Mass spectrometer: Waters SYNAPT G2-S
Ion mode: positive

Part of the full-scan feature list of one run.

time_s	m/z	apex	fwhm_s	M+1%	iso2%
409	205.123	1.3e3	81	-	-
409	419.240	1.2e3	49	-	-
409	367.173	9.8e2	34	-	-
409	539.281	7.0e2	37	-	-
409	351.214	5.8e2	33	-	-
413	431.299	2.4e3	24	-	-
413	323.183	2.0e3	63	-	-
413	391.209	1.4e3	17	-	-
413	365.194	1.4e3	49	-	-
413	425.214	1.1e3	37	-	-
413	375.214	8.0e2	49	-	-
416	232.997	2.0e3	91	-	-
416	519.256	1.8e3	37	-	-
416	409.221	1.8e3	29	-	-
416	193.122	1.7e3	94	-	-
416	377.229	1.4e3	42	-	-
416	651.371	1.2e3	24	-	-
416	399.325	7.1e2	24	-	-
421	523.250	2.3e3	32	-	-
421	173.133	2.0e3	83	-	-
421	215.179	1.8e3	37	-	-
421	347.184	9.4e2	52	-	-
421	443.223	8.9e2	40	-	-
425	631.345	2.4e3	24	-	-
425	344.189	2.2e3	54	-	-
425	561.397	1.1e3	20	-	-
425	331.189	9.5e2	29	-	-
425	483.255	5.6e2	53	-	-
425	207.137	3.8e2	45	-	-
430	386.289	2.2e3	41	-	-
430	175.149	2.0e3	74	-	-
430	467.226	1.6e3	29	-	-
430	533.313	1.6e3	17	-	-
430	679.309	8.8e2	17	-	-
433	605.423	9.5e2	20	-	-
433	315.175	3.6e2	28	-	-
438	383.167	2.2e3	15	-	-
438	469.240	1.1e3	40	-	-
438	649.448	1.0e3	15	-	-
438	495.255	9.9e2	23	-	-
438	527.249	4.7e2	25	-	-
438	319.225	4.5e2	45	-	-
441	795.411	1.8e3	17	-	-
441	693.473	7.6e2	17	-	-
441	431.215	7.6e2	17	-	-
441	385.179	5.5e2	76	-	-
441	103.956	5.2e2	45	-	-
441	181.073	3.6e2	107	-	-
441	383.205	3.3e2	23	-	-
445	839.441	9.8e2	20	45	-
445	117.960	7.2e2	104	-	-
445	453.228	6.9e2	15	-	-
445	475.236	6.0e2	37	-	-
445	361.200	6.0e2	20	-	-
445	102.955	3.2e2	97	-	-
450	463.229	5.9e2	23	-	-
450	239.089	4.7e2	32	-	-
450	409.257	4.5e2	32	-	-
453	493.277	2.4e3	16	-	-
453	515.284	2.3e3	20	-	-
453	115.965	1.5e3	126	-	-
453	433.182	6.7e2	21	-	-
453	293.207	6.1e2	21	-	-
453	184.888	4.5e2	28	-	-
453	179.064	4.1e2	36	-	-
453	423.236	3.3e2	23	-	-
458	423.199	1.2e3	21	-	-
458	323.181	8.0e2	53	-	-
458	299.183	4.0e2	23	-	-
458	463.268	1.4e2	20	-	-
461	317.136	1.0e3	20	-	-
461	505.277	7.9e2	23	-	-
461	345.204	7.3e2	28	-	-
461	143.960	2.7e2	48	-	-
466	421.220	1.8e3	28	-	-
466	443.202	9.9e2	28	-	-
466	372.238	4.3e2	23	-	-
466	159.118	3.0e2	40	-	-
469	259.168	1.3e3	16	-	-
469	219.174	1.0e3	20	-	-
469	142.988	1.8e2	36	-	-
473	303.194	4.2e2	40	-	-
473	436.341	3.3e2	36	-	-
473	230.139	3.2e2	56	-	-
473	167.987	2.0e2	24	-	-
478	239.162	2.2e3	12	-	-
478	100.957	1.6e3	112	-	-
478	285.204	1.6e3	16	-	-
478	471.234	8.1e2	23	-	-
478	280.100	7.2e2	28	-	-
478	213.110	4.1e2	48	-	-
478	221.156	2.9e2	24	-	-
481	124.965	9.4e2	100	-	-
481	237.146	5.4e2	20	-	-
481	351.215	4.4e2	31	-	-
481	383.183	3.9e2	24	-	-
481	184.887	3.2e2	16	-	-
481	133.975	1.8e2	48	-	-
486	283.188	6.0e2	36	-	-
486	323.162	5.8e2	31	-	-
